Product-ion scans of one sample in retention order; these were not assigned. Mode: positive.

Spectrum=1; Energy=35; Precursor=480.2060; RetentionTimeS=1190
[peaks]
• 147.0923 3
• 165.0242 19
• 182.1034 100

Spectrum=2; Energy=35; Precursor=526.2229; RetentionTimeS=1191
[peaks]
• 181.9866 100
• 183.0130 46
• 184.1833 26
• 198.8879 16
• 363.7180 33
• 393.9083 22
• 428.0630 57
• 497.9773 16
• 507.9920 21
• 508.9711 46

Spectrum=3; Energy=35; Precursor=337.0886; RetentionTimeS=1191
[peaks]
• 193.0656 21
• 217.1172 13
• 273.1806 19
• 287.1129 11
• 291.1490 67
• 296.0896 12
• 301.2042 42
• 318.1498 18
• 319.1273 100
• 320.1544 13

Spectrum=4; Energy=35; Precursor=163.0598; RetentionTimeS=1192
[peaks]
• 89.0254 5
• 98.9420 4
• 106.9558 11
• 114.9173 4
• 116.9830 100
• 121.0667 4
• 126.9711 7
• 134.9520 25
• 144.8863 28

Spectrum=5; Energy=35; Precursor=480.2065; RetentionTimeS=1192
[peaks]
• 136.0040 5
• 147.0459 3
• 164.9321 16
• 181.9711 100

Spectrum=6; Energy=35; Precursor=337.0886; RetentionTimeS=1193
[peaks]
• 146.9817 18
• 248.9415 25
• 291.1426 64
• 295.2951 22
• 299.0643 18
• 301.0374 100
• 302.1002 23
• 307.0715 28
• 309.1886 50
• 319.2165 85

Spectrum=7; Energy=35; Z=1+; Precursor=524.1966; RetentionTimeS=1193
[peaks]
• 182.1087 100
• 183.1346 53
• 184.1212 21
• 350.0876 27
• 364.1030 29
• 479.9367 12
• 482.3888 35
• 490.0151 11
• 507.3772 25
• 508.0297 19

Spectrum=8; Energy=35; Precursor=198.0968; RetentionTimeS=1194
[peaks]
• 69.0257 37
• 81.0105 32
• 82.9670 66
• 93.0013 30
• 94.9997 43
• 96.9672 66
• 100.0454 28
• 107.0784 40
• 121.0693 37
• 180.1156 100

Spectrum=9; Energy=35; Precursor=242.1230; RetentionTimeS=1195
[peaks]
• 128.0949 8
• 129.0409 9
• 180.0080 13
• 182.2179 8
• 183.0150 53
• 195.9679 72
• 197.0464 18
• 214.1676 8
• 223.9699 100
• 225.0036 17

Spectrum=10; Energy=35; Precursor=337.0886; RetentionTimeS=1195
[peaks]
• 120.0707 9
• 175.2113 19
• 236.7544 9
• 263.1372 15
• 272.9536 15
• 277.1264 17
• 291.2078 12
• 300.9940 11
• 309.0894 23
• 319.0671 100

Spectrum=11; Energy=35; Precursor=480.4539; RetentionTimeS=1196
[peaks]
• 165.0516 19
• 181.9714 100

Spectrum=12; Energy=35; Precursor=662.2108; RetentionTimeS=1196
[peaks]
• 259.2935 18
• 268.8444 15
• 287.0283 100
• 305.1671 76
• 322.8726 27
• 332.7009 22
• 478.1758 18
• 478.9644 100
• 590.8135 20
• 626.6890 15

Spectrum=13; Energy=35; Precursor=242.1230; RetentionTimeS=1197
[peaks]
• 128.0414 9
• 143.9916 11
• 153.9467 10
• 182.9109 100
• 196.0927 68
• 197.1603 33
• 200.0325 11
• 214.1386 10
• 224.1325 91
• 225.1148 21

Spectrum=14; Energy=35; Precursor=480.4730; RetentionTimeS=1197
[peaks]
• 136.0572 3
• 165.0621 16
• 181.9691 100

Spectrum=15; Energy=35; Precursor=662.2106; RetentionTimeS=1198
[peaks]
• 287.0868 20
• 305.0365 91
• 322.9606 29
• 414.6898 19
• 433.3607 11
• 450.8303 17
• 478.9750 100
• 590.8683 12
• 608.0921 12
• 608.8326 17

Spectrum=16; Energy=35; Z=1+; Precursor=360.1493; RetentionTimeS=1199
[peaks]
• 198.1678 9
• 288.8770 24
• 299.3279 12
• 299.9317 7
• 314.6959 11
• 324.2937 23
• 324.9724 94
• 341.3919 66
• 342.2896 39
• 343.0116 100

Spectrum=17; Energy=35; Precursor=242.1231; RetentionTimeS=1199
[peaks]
• 84.0345 7
• 154.0591 6
• 170.0960 6
• 183.0925 62
• 196.0553 57
• 197.0030 14
• 214.1187 12
• 223.2415 10
• 224.0670 100
• 224.9096 9

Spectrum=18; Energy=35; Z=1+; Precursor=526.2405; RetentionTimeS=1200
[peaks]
• 182.1111 100
• 183.1450 13
• 184.2098 8
• 282.3118 7
• 349.9832 20
• 352.0549 7
• 365.3598 17
• 391.9890 15
• 427.9691 15
• 452.0488 11

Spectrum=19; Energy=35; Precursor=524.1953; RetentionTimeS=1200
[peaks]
• 164.9873 20
• 182.0271 100

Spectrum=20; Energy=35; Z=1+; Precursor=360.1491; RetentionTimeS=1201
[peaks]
• 162.9451 6
• 198.1011 18
• 289.1899 13
• 297.3665 8
• 306.9815 11
• 324.1093 13
• 324.9296 100
• 341.3712 86
• 342.1726 16
• 342.7859 85

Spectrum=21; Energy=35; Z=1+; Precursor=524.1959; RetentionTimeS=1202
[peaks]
• 165.0110 20
• 181.9595 100

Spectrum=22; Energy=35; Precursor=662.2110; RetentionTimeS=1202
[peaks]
• 259.0716 10
• 287.1401 57
• 305.0873 75
• 323.0127 20
• 415.1110 12
• 450.7968 38
• 478.4766 28
• 479.1028 100
• 590.4124 12
• 627.0057 16

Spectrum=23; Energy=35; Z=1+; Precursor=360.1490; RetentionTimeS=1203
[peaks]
• 106.0005 6
• 180.1219 9
• 198.0742 12
• 288.9465 18
• 306.8841 7
• 316.1490 5
• 318.1062 5
• 324.1427 35
• 324.8967 100
• 342.6653 92

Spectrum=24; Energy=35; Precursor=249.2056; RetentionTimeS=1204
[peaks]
• 100.9766 6
• 114.8877 38
• 116.9681 14
• 123.0090 4
• 173.0210 100
• 174.9816 8
• 203.1555 4
• 204.0239 4
• 221.1324 4
• 231.0830 27

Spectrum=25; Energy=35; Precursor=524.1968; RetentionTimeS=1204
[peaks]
• 165.0456 17
• 182.0893 100
• 344.1830 3
• 505.6806 3

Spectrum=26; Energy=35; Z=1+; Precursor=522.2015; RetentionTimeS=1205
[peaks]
• 243.0746 10
• 262.0902 10
• 324.9303 100
• 340.7673 9
• 342.2703 77
• 342.9949 32
• 393.1356 13
• 434.3408 12
• 503.9034 40
• 505.0136 29

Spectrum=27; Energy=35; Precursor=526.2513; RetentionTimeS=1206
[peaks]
• 165.0660 33
• 182.0724 100
• 183.2166 23
• 318.2350 21
• 340.7577 11
• 348.1255 13
• 365.1376 28
• 397.2380 44
• 428.1553 21
• 440.1935 11

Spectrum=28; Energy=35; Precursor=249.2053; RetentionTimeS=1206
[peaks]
• 100.9680 7
• 114.9756 37
• 116.9184 11
• 173.0921 100
• 175.0108 9
• 202.9402 6
• 203.9930 4
• 220.9841 4
• 230.9407 29

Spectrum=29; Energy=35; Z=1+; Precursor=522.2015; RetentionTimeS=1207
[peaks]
• 163.1962 6
• 180.9672 6
• 182.0760 9
• 325.0329 100
• 342.0750 34
• 342.8914 51
• 423.9901 5
• 486.5012 6
• 504.4870 37
• 505.3432 4

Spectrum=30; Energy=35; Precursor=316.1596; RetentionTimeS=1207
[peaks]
• 136.9664 15
• 269.9187 8
• 271.0768 6
• 287.3200 9
• 298.7050 100

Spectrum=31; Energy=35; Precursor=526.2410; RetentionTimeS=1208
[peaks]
• 165.1326 11
• 182.0737 100
• 183.9671 40
• 223.0772 9
• 258.0153 11
• 344.9114 10
• 347.1869 11
• 365.2838 59
• 485.3905 8
• 509.3129 13

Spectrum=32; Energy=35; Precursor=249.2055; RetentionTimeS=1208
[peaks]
• 101.0701 4
• 114.9264 34
• 116.9503 17
• 172.8972 100
• 175.0999 5
• 189.0182 3
• 231.0951 32

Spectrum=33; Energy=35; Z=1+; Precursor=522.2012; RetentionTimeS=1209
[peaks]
• 182.2332 9
• 271.0380 5
• 325.0548 74
• 342.7234 100
• 468.8389 5
• 476.5682 4
• 486.7402 9
• 503.5278 11
• 504.5782 32
• 505.3971 6

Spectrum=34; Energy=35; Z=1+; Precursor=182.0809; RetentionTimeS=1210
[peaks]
• 135.9772 24
• 164.9679 100

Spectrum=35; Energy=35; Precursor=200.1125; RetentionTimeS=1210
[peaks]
• 83.0195 8
• 84.0986 8
• 121.9670 7
• 154.0046 12
• 159.0367 11
• 164.1073 6
• 169.9017 7
• 172.2075 9
• 182.0485 63
• 182.9712 100

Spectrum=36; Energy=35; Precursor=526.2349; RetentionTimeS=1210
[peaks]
• 182.0058 34
• 183.2153 7
• 341.2330 6
• 346.0098 7
• 347.2419 17
• 365.2158 100
• 395.8922 6
• 428.1151 7
• 435.1605 6
• 436.1564 10

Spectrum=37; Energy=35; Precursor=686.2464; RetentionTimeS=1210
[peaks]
• 324.7660 66
• 342.2033 28
• 343.0975 15
• 344.1262 14
• 401.0741 9
• 505.5125 4
• 519.1463 9
• 520.0060 6
• 524.0511 100
• 610.3770 6

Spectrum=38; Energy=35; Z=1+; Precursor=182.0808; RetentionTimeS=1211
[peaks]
• 135.9853 25
• 164.9637 100

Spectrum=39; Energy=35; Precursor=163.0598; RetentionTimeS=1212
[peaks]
• 88.9672 5
• 98.8946 4
• 106.9460 15
• 115.0143 3
• 116.9686 100
• 120.9782 3
• 126.9333 9
• 134.8488 24
• 145.0659 24

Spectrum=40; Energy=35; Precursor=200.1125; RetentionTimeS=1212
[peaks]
• 122.0404 4
• 136.0047 5
• 140.0346 8
• 151.9796 10
• 154.1506 23
• 158.8792 17
• 164.0120 9
• 181.9537 48
• 183.0528 100
• 191.2032 7

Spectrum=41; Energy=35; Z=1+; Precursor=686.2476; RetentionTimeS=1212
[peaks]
• 270.9484 4
• 281.3375 8
• 324.9688 50
• 332.1138 3
• 342.4160 8
• 343.9624 5
• 431.3101 5
• 447.5350 3
• 524.0258 100

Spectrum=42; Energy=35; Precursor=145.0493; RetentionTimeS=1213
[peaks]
• 84.9306 3
• 98.9662 27
• 126.8958 100

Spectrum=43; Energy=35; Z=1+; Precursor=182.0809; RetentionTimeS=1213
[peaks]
• 136.0466 25
• 164.9686 100

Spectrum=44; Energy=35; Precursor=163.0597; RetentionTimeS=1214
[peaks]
• 88.9038 5
• 107.0010 20
• 115.0702 3
• 116.8559 100
• 121.0239 7
• 126.9053 11
• 134.9085 27
• 145.0001 30

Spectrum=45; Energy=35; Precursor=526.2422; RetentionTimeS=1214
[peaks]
• 165.0504 14
• 182.0992 42
• 184.0566 20
• 317.1404 8
• 319.9017 17
• 344.7148 18
• 347.1487 24
• 365.0740 100
• 397.2752 10
• 425.8645 13

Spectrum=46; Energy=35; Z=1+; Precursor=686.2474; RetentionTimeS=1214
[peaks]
• 270.8699 5
• 281.0194 4
• 325.0736 76
• 344.1774 12
• 505.8591 7
• 520.0232 7
• 523.8995 100
• 544.7842 5
• 578.9321 4

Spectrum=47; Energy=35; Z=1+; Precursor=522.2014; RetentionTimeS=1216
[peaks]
• 280.1078 13
• 290.2747 14
• 325.1768 75
• 326.0052 44
• 342.7838 71
• 343.6744 100
• 379.0355 23
• 386.8587 14
• 419.1155 42
• 505.0989 59

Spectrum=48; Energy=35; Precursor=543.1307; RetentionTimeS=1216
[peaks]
• 381.0798 100

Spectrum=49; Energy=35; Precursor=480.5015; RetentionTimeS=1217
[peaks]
• 146.9171 6
• 165.0405 30
• 182.0006 100
• 183.0877 3
• 390.2391 5
• 434.0620 3

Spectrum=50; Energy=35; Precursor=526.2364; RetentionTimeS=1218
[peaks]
• 181.9814 100
• 300.2458 18
• 347.2330 26
• 361.9532 36
• 365.1444 95
• 384.0751 17
• 392.1554 14
• 438.7643 19
• 482.1196 17
• 485.0217 24

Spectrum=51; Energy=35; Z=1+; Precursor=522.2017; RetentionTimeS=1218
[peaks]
• 316.2703 14
• 324.7737 13
• 326.0252 46
• 329.3193 15
• 342.1917 17
• 344.2170 34
• 419.2610 69
• 459.2741 19
• 487.6932 22
• 505.3491 100

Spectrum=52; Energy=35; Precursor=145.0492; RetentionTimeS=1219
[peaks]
• 98.9348 27
• 126.8977 100

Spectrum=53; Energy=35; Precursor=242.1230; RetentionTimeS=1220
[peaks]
• 84.0408 10
• 127.9759 9
• 170.0238 7
• 183.1125 61
• 196.1298 54
• 197.2070 26
• 201.0461 10
• 214.1654 9
• 223.9115 100
• 225.0552 27

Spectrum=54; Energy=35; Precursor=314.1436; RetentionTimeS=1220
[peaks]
• 98.9317 15
• 117.0029 100
• 271.1916 3
• 272.9626 3
• 278.1559 17
• 279.0314 41
• 286.3591 21
• 295.0856 6
• 296.2837 73
• 297.1588 9

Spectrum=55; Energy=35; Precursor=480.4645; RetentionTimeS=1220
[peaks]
• 164.9785 14
• 182.1182 100

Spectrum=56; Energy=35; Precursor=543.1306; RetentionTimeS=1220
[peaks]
• 381.1232 100
• 397.0587 3

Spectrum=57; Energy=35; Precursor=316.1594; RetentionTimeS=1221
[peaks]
• 118.8586 5
• 137.0521 53
• 270.9577 7
• 273.2947 4
• 298.0364 9
• 298.6949 100

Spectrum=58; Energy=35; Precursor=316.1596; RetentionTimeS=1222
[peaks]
• 116.9218 4
• 118.9648 4
• 137.0127 100
• 153.9937 7
• 255.1129 4
• 271.2149 6
• 273.1895 7
• 287.3323 8
• 298.2568 72
• 299.0010 97

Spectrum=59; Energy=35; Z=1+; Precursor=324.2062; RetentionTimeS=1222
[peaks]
• 212.1041 3
• 268.1070 100

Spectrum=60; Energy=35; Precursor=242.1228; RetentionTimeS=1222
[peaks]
• 154.0090 7
• 182.9899 69
• 196.1015 69
• 197.0927 10
• 200.9341 10
• 205.0335 5
• 214.0592 9
• 224.0123 100
• 225.0376 15
• 230.2836 5

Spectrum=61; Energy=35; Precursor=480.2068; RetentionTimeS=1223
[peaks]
• 164.9263 18
• 182.0983 100

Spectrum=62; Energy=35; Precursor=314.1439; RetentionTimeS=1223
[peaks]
• 98.8784 18
• 116.8735 100
• 134.8761 3
• 277.1032 4
• 277.9819 6
• 278.8017 38
• 286.3321 14
• 300.2552 3

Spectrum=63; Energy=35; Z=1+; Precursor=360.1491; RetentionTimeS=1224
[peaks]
• 127.0608 5
• 198.0367 14
• 276.8560 8
• 288.9501 13
• 297.0253 6
• 307.0423 9
• 323.8282 10
• 324.8066 100
• 340.2751 4
• 342.7070 77

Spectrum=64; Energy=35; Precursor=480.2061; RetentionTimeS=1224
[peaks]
• 147.0461 4
• 165.0617 17
• 181.9758 100

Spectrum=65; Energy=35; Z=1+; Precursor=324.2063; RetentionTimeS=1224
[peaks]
• 212.0318 3
• 268.1781 100

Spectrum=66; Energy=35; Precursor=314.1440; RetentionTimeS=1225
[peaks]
• 98.9919 14
• 116.9087 100
• 261.0923 4
• 271.1238 3
• 277.0002 5
• 277.7814 6
• 279.0472 28
• 295.8265 11

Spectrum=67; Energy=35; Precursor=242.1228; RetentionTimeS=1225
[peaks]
• 169.0112 10
• 182.9877 100
• 196.0530 44
• 197.1617 15
• 200.9862 12
• 206.2067 15
• 207.0142 8
• 213.9802 12
• 224.0780 97
• 224.9943 23

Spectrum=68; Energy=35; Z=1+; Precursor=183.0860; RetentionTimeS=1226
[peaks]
• 129.0036 10
• 137.0819 3
• 141.9703 9
• 146.9541 58
• 164.9156 100
• 165.9816 14

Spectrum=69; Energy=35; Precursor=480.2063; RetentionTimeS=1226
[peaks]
• 147.0219 3
• 164.9710 17
• 182.0845 100

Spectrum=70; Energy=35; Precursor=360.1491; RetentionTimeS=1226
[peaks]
• 231.1428 5
• 240.8742 6
• 306.9026 12
• 313.2565 12
• 315.7634 20
• 324.2795 12
• 324.9561 96
• 341.3565 100
• 342.3331 44
• 342.9878 45

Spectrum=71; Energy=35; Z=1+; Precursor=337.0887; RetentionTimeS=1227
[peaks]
• 174.0714 87
• 175.0042 100
• 229.0359 26
• 246.8728 37
• 275.0558 21
• 291.0195 19
• 305.3452 20
• 309.2968 17
• 319.3295 96
• 327.2269 35

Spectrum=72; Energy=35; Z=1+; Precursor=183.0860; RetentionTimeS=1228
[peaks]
• 68.9412 4
• 111.0488 3
• 128.9875 10
• 141.9573 8
• 146.9576 52
• 164.9745 100
• 165.9925 14

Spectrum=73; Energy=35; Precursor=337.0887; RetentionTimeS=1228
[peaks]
• 173.9595 83
• 175.1930 17
• 186.9319 14
• 265.0506 25
• 291.0229 44
• 291.8982 15
• 293.1780 21
• 309.2660 44
• 318.1872 31
• 319.0410 100

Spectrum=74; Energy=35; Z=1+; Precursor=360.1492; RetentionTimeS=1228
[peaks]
• 160.0077 12
• 197.7908 14
• 271.1378 13
• 289.1905 10
• 298.2388 13
• 299.3445 18
• 315.3012 15
• 324.8006 100
• 341.4032 83
• 343.1783 38

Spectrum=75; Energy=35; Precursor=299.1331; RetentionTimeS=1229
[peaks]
• 118.9301 13
• 136.9513 100
• 228.9417 12
• 235.1403 8
• 253.0067 21
• 270.7042 15
• 280.0777 11
• 281.1462 79
• 283.0416 95
• 297.0515 8

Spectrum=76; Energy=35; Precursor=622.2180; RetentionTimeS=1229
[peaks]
• 255.0313 33
• 264.9538 38
• 272.7176 19
• 322.9368 100
• 396.9190 32
• 418.6723 20
• 454.7060 88
• 550.3355 12
• 586.1277 37
• 587.0018 30

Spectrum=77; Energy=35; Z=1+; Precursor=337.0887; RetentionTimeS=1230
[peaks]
• 127.9678 11
• 174.0876 100
• 175.1379 20
• 272.0726 14
• 291.1991 17
• 292.2599 24
• 308.9463 18
• 310.2075 9
• 318.0999 29
• 319.1613 42

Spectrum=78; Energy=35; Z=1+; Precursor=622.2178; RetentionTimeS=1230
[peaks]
• 254.9768 23
• 265.0362 43
• 322.6650 100
• 396.7144 21
• 404.7548 9
• 418.4942 11
• 453.6907 15
• 454.7164 90
• 585.4078 11
• 586.5876 59

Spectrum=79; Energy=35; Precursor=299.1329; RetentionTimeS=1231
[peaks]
• 136.9649 86
• 167.0789 13
• 229.1512 12
• 239.2758 10
• 255.1533 11
• 257.2051 13
• 271.2401 14
• 281.0062 95
• 283.1030 100
• 296.9191 14

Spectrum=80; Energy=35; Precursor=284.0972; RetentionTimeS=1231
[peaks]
• 104.9345 11
• 230.9642 12
• 248.8012 100
• 266.1398 10

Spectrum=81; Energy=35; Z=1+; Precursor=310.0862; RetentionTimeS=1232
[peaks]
• 163.9332 24
• 180.9745 100
• 234.9897 15
• 292.1285 6

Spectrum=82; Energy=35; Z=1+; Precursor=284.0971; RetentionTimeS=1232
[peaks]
• 104.9458 12
• 230.9329 14
• 248.8466 100
• 266.0610 9

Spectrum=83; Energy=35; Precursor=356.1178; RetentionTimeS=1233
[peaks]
• 176.9816 55
• 309.8989 3
• 314.1176 19
• 315.1840 5
• 332.0618 5
• 337.0043 4
• 338.3259 100
• 339.0410 60

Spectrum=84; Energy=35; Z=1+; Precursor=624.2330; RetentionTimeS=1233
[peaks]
• 182.0514 20
• 285.0170 56
• 313.1959 17
• 362.0758 23
• 416.8806 19
• 462.2515 18
• 474.8471 36
• 589.0298 14
• 606.3702 73
• 607.0466 100

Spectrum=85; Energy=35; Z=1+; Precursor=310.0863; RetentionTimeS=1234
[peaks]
• 163.9257 24
• 180.9128 100
• 234.9736 16
• 292.1190 6

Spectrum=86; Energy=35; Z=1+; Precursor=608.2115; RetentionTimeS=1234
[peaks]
• 171.8977 17
• 309.9883 26
• 311.0186 18
• 366.0914 17
• 400.1450 23
• 409.6694 34
• 440.8450 28
• 474.9890 14
• 542.3231 18
• 589.9179 100

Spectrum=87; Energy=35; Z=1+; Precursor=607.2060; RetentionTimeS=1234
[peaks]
• 228.7782 18
• 262.8279 30
• 284.9189 100
• 325.1589 33
• 342.8405 89
• 376.9714 22
• 404.9210 41
• 457.0595 81
• 475.4749 18
• 588.9699 60

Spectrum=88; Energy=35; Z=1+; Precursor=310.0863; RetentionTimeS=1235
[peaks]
• 163.8819 29
• 164.9261 26
• 180.9793 93
• 181.9071 100
• 235.0880 8
• 236.0656 23
• 293.1388 11
• 294.1565 3

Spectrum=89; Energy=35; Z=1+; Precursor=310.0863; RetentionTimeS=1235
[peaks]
• 163.9034 24
• 180.9756 100
• 234.9679 16
• 292.0034 6

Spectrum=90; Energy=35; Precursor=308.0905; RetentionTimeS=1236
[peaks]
• 161.9350 24
• 178.9713 100
• 233.0153 15
• 290.0798 6

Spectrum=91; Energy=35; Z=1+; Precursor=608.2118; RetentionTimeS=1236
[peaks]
• 322.8287 10
• 326.1321 15
• 400.0929 12
• 418.2207 25
• 445.3842 19
• 455.4695 10
• 517.6553 11
• 545.0272 11
• 572.0250 22
• 590.1633 100

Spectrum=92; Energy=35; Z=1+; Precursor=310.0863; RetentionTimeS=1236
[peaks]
• 163.9315 27
• 164.9128 24
• 181.0147 100
• 182.0431 98
• 235.0196 8
• 236.0795 24
• 293.1318 10
• 294.1158 3

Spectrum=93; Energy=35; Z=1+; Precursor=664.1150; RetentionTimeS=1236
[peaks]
• 232.1600 5
• 428.1865 4
• 524.0507 94
• 541.9974 100

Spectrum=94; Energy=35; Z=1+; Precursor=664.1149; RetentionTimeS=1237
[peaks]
• 232.0314 6
• 524.1130 89
• 542.0406 100

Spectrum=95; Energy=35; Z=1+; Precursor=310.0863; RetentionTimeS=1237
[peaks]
• 147.0346 3
• 164.0045 27
• 165.0446 23
• 180.9475 99
• 182.0310 100
• 234.9441 8
• 236.1111 24
• 293.1400 12

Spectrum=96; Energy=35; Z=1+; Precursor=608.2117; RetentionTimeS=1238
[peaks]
• 204.0339 58
• 245.2351 37
• 313.2634 100
• 314.2544 55
• 323.7988 54
• 375.2487 74
• 417.1275 37
• 446.0257 51
• 476.0394 39
• 587.7985 49

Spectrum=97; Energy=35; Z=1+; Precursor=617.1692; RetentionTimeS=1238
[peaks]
• 308.1135 97
• 310.1992 100
• 319.1948 14
• 363.3535 14
• 436.9150 10
• 482.9799 12
• 488.3092 10
• 543.2526 15
• 545.1287 26
• 599.2898 66

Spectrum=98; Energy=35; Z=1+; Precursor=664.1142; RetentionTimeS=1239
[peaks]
• 232.1092 5
• 428.1423 4
• 524.0305 95
• 542.0244 100

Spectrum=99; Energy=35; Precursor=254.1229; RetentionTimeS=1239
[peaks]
• 123.9312 21
• 124.9830 12
• 148.0525 30
• 152.9825 12
• 208.1020 75
• 210.1366 36
• 218.9298 16
• 226.1429 14
• 236.2677 76
• 236.9531 100

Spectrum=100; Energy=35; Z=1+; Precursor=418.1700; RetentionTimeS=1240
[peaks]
• 136.0511 7
• 165.0406 18
• 181.9881 100
• 286.1208 7
• 400.1586 3

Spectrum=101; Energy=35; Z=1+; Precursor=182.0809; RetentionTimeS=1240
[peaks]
• 135.9685 24
• 164.9360 100

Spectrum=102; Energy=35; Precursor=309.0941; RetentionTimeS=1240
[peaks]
• 161.8993 23
• 162.9659 26
• 170.0554 7
• 178.9821 91
• 180.0235 100
• 188.0873 11
• 233.0633 8
• 234.0685 23
• 291.0368 22
• 292.0796 6

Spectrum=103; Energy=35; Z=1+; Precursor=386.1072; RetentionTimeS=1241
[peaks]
• 118.9129 3
• 136.1062 6
• 165.0663 13
• 181.9724 100
• 326.3746 6

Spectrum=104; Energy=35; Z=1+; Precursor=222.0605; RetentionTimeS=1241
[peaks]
• 105.9556 7
• 112.9962 57
• 142.9449 12
• 152.0230 15
• 168.9317 61
• 176.0710 5
• 203.9491 80
• 204.7839 100

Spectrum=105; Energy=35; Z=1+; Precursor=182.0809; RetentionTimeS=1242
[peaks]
• 136.0130 25
• 164.9787 100

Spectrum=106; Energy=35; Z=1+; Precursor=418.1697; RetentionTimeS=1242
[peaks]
• 136.0497 8
• 147.0092 3
• 165.0379 18
• 182.0709 100
• 400.2838 5

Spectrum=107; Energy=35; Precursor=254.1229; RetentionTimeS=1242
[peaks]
• 123.9608 9
• 124.9815 6
• 148.1404 6
• 153.1139 41
• 208.0895 42
• 210.0799 46
• 218.0063 11
• 226.1385 12
• 236.0344 48
• 236.9223 100

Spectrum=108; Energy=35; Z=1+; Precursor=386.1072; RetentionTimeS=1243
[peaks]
• 136.0465 6
• 165.0453 13
• 181.9688 100

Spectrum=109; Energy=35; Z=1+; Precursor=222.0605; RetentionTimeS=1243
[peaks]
• 112.9858 11
• 169.0491 10
• 187.0352 100
• 204.0095 10
• 204.8228 21

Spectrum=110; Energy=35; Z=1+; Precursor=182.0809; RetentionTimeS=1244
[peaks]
• 135.9886 25
• 164.9730 100

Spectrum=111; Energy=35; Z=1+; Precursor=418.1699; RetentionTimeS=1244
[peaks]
• 136.0429 8
• 164.9417 11
• 182.0757 100
• 399.4724 3
• 400.1564 7

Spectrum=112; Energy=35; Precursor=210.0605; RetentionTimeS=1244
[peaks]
• 174.8873 6
• 192.8360 100

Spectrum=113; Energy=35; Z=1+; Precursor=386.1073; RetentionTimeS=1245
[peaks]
• 135.9657 5
• 165.0459 15
• 181.9564 100

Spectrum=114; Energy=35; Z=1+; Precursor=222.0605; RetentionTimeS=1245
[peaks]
• 106.0392 4
• 112.8899 100
• 130.1068 4
• 142.9982 12
• 151.9646 6
• 168.9631 97
• 203.9206 92

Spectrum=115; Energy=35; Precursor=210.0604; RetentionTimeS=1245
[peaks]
• 174.9856 6
• 192.8514 100

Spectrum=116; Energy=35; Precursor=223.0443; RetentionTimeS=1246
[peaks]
• 114.0244 6
• 152.0228 15
• 153.0977 7
• 170.0047 11
• 177.0131 5
• 187.1701 30
• 187.9399 92
• 204.9844 28
• 206.9842 100
• 209.0123 7

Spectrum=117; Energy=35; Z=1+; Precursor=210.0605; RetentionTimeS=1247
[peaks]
• 174.9003 6
• 192.8645 100

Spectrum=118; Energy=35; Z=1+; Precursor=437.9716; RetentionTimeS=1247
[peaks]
• 393.9018 100

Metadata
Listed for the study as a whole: Petroselinum crispum, blank sample
Mass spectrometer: LTQ-FT (Thermo Fisher Scientific)
Sample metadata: cultivar: Paramount; organism: Petroselinum crispum; tissue: shoot; treatment: greenhouse grown, 34S labeled
Title: LC-MS analysis of parsley
